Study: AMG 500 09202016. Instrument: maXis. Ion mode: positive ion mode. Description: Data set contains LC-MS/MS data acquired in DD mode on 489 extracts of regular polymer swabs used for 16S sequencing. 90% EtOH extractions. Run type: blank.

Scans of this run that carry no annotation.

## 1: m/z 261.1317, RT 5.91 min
261.1314[1000] 124.0844[185] 253.8982[132] 113.9646[119] 226.8886[115] 163.1525[107] 259.1203[103] 132.0828[86]

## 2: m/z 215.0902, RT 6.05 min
215.0889[1000] 93.0699[84] 213.1939[43]

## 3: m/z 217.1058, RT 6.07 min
217.1030[1000] 201.2069[125] 198.1808[85] 174.0798[82]

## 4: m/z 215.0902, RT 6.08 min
215.0926[1000] 144.0797[92] 145.1014[86]

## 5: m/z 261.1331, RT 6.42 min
261.1324[1000] 146.9807[72] 242.1165[54] 136.9538[48]

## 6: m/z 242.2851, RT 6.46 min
242.2829[1000] 85.0990[174]

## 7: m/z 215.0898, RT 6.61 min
215.0896[1000] 125.9614[245] 153.9735[245] 155.9748[226] 108.9631[169] 143.9745[161] 147.9709[161] 137.9681[149]
201.9505[149] 102.9476[146]

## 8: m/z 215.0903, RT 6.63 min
215.0894[1000] 179.1384[109]

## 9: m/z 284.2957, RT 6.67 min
284.2971[1000] 247.2426[163] 85.1055[118] 265.2159[87] 242.8624[85] 205.1900[80] 125.0630[68] 240.2317[68]
141.1245[59] 115.0745[57]

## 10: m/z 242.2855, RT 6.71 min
242.2864[1000] 169.8760[48] 85.1034[42] 225.1627[34] 211.0721[29]

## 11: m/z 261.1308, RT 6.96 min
261.1309[1000] 259.1191[309] 147.1332[118] 159.0765[111]

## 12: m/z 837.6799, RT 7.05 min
837.6789[1000] 311.2925[44] 312.3019[24] 157.1274[14] 86.0993[13] 833.7181[13] 820.5853[13] 274.2017[12]
377.2668[12] 141.0985[11]

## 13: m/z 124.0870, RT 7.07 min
124.0877[1000] 84.0620[136]

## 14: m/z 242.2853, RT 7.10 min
242.2876[1000] 196.0904[164] 85.0995[150] 200.2037[103] 227.8377[61] 108.8690[56]

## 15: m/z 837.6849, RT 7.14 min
837.6805[1000] 311.2980[76] 312.2998[50] 313.3037[16] 791.5054[14] 808.0043[14] 833.7244[14] 567.3553[12]
355.3308[11] 138.0898[11]

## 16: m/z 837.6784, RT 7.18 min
837.6769[1000] 312.2979[52] 311.2997[31] 184.0751[17] 835.6883[15] 91.0523[12] 833.7386[12] 95.0867[11]
525.5200[10] 834.7247[10]

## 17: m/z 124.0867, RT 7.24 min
124.0873[1000] 96.0799[195]

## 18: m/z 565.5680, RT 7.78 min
565.5712[1000] 282.2799[825] 310.3113[820] 299.3082[359] 327.3379[346] 281.2955[193] 309.3289[156] 283.2849[103]
311.3246[87] 283.2668[79]

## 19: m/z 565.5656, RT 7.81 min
282.2807[1000] 310.3129[940] 565.5712[707] 327.3392[297] 299.3034[283] 283.2812[146] 328.3395[141] 309.3238[137]
311.3130[132] 281.2917[77]

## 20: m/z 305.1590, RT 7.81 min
305.1587[1000] 303.1425[520] 101.8828[112] 199.1638[34]

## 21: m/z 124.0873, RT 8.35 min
124.0870[1000] 83.0593[63]

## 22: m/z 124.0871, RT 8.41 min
124.0873[1000] 83.0583[85] 82.0646[67]

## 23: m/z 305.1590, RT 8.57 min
303.1415[1000] 305.1576[816] 95.0890[211] 131.0827[206] 98.9832[170] 85.0975[156] 204.1194[138] 302.0966[124]
285.1351[101] 302.8158[87]

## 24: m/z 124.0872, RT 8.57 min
124.0871[1000] 83.0571[53]

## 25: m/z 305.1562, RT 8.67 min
303.1449[1000] 246.1766[335] 110.0675[256] 112.0867[256] 149.0271[225] 288.2251[171] 199.1711[134] 297.1938[128]
202.1123[122]

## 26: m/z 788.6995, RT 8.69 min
311.2954[1000] 312.3003[201] 788.6990[108] 283.2609[21] 313.3037[20] 117.0906[17] 184.0770[17] 187.0337[16]
771.6793[16] 87.0430[16]

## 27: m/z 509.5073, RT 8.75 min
282.2776[1000] 271.2753[814] 509.5106[772] 254.2482[687] 226.2143[316] 283.2817[279] 253.2638[232] 299.3065[232]
310.3163[232] 281.2962[183]

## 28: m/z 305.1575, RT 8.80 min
305.1552[1000] 303.1403[244] 89.0460[58] 93.0717[58] 213.0528[58] 243.1602[53] 204.1011[49] 198.0823[47]
184.1759[44] 249.1862[43]

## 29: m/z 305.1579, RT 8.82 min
305.1554[1000] 303.1411[547] 303.3137[124] 82.0737[95] 160.0884[91] 241.1778[71] 111.0435[68] 223.1181[62]
303.1892[40]

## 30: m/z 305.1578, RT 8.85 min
305.1575[1000] 303.1445[299] 229.1472[95] 121.0995[54] 248.1580[44]

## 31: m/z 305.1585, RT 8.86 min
305.1594[1000] 303.1421[389] 250.1149[108] 303.1979[81] 300.0699[78] 303.3132[75] 165.0114[72]

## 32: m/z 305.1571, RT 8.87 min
305.1557[1000] 303.1411[433] 109.0659[158] 95.0459[154] 225.1219[146] 199.1842[108] 80.9461[96] 303.0951[92]
263.9753[83] 303.3107[83]

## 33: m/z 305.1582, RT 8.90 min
305.1570[1000] 303.1423[283] 214.1060[133] 91.0521[105] 98.9854[97] 199.1739[97] 287.2565[84] 200.1767[69]
186.1246[64] 177.1702[61]

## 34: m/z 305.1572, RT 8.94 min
305.1578[1000] 303.1404[634] 289.1274[102] 113.0620[99] 245.1684[87] 95.0827[78] 275.0173[72] 303.2064[36]

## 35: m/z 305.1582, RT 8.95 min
305.1602[1000] 303.1382[311] 87.0437[81] 85.0989[64] 149.0802[54] 157.0939[50] 219.1773[50]

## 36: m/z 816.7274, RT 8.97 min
816.7300[1000] 339.2289[162] 311.2954[108] 339.3257[92] 312.2923[89] 108.0888[82] 184.0732[78] 115.0751[71]
309.2838[62] 340.2336[61]

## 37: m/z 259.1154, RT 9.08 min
259.1152[1000] 258.2464[133] 258.2719[55]

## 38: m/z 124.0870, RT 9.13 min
124.0875[1000] 83.0581[130]

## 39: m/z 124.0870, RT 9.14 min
124.0868[1000] 123.0907[192] 123.9657[76] 123.9301[49]

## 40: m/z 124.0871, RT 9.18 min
124.0867[1000] 83.0582[72]

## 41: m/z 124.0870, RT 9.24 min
124.0863[1000] 95.5081[23]

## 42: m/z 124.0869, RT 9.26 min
124.0867[1000] 123.9623[175] 123.0566[60] 123.3854[53] 124.5367[43]

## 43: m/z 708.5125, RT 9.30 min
663.4553[1000] 495.2684[960] 327.0786[585] 439.2053[445] 664.4591[422] 383.1442[397] 607.3954[363] 496.2704[358]
551.3308[254] 440.2058[191]

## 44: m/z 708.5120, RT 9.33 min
663.4577[1000] 495.2653[743] 664.4601[428] 439.2091[364] 496.2726[361] 327.0806[356] 607.3899[307] 551.3210[220]
251.0485[209] 708.5056[134]

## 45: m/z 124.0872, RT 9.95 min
124.0869[1000] 83.0601[114]

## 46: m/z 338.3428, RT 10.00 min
338.3453[1000] 321.3195[222] 198.1823[212] 83.0854[199] 128.1064[187] 224.1201[170] 207.2132[119] 125.1343[116]
85.0976[113] 100.0733[109]

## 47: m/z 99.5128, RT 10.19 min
97.0098[1000] 87.0505[116] 84.9467[86] 88.0080[84] 89.0026[84] 95.9509[65] 96.0096[65] 87.0011[55]
92.9465[55]

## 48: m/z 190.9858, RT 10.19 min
121.9672[1000] 123.9657[239] 167.9649[185] 131.9604[138] 144.9807[112] 105.9637[91] 185.9711[71] 149.9539[53]
133.9653[50] 169.9612[50]

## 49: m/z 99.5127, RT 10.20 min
97.0088[1000] 88.0046[145] 96.0085[139] 92.9479[36] 88.0232[35] 83.9994[34] 87.9888[34] 88.9740[34]
98.0005[32] 93.9549[25]

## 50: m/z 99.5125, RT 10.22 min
97.0099[1000] 87.0036[517] 96.0091[425] 88.0063[187] 98.0102[57] 79.0033[36] 87.0771[32] 88.1092[29]
89.0002[26] 82.9962[25]

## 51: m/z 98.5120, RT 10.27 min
96.0091[1000] 87.0052[551] 86.0060[102] 97.0102[97] 95.0110[70] 90.9497[33] 74.9970[29] 88.0040[22]
74.9350[21]

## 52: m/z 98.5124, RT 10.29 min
87.0037[1000] 96.0093[918] 97.0099[314] 95.0119[151] 90.9481[141] 86.0067[124] 87.1064[46] 88.0227[46]
74.9352[40] 95.0318[37]

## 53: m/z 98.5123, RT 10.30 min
96.0105[1000] 87.0039[533] 86.0097[61] 95.9413[55] 95.0133[51] 92.9472[42] 92.9637[42] 88.0068[40]
97.0112[40] 96.1007[15]

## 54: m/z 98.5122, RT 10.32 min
96.0098[1000] 87.0037[420] 97.0082[200] 90.9472[196] 77.9987[112] 96.1036[112] 95.0097[96] 88.0059[84]

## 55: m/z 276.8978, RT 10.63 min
213.9239[1000] 253.8840[714] 183.9106[444] 203.9387[432] 215.9000[380] 201.9257[350] 198.9007[338] 231.9323[327]
211.9268[282] 213.8877[263]

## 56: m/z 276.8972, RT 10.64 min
231.9339[1000] 213.9234[812] 169.9336[562] 203.9395[469] 254.9516[457] 253.8856[407] 201.9211[370] 204.9453[330]
183.9138[302] 195.9113[231]

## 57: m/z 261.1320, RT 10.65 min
261.1324[1000] 168.9251[143] 193.9282[136] 194.0675[129] 255.9173[129] 162.8994[125] 208.8904[125] 235.0095[125]
178.8895[122] 111.8969[118]

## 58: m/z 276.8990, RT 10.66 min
213.9234[1000] 169.9333[629] 231.9320[507] 253.8825[362] 203.9403[307] 254.9493[301] 236.9382[221] 201.9222[206]
241.8776[194] 276.8974[168]

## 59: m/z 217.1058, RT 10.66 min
217.1060[1000] 157.9724[157] 187.9293[129] 160.9735[110] 113.9633[107] 181.8438[107] 151.9410[104] 151.0059[85]
147.9454[82] 174.9538[82]

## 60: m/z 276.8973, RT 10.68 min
213.9223[1000] 231.9374[500] 169.9376[486] 203.9371[455] 201.9207[396] 211.9262[376] 254.9486[369] 183.9126[365]
253.8792[352] 167.9183[269]
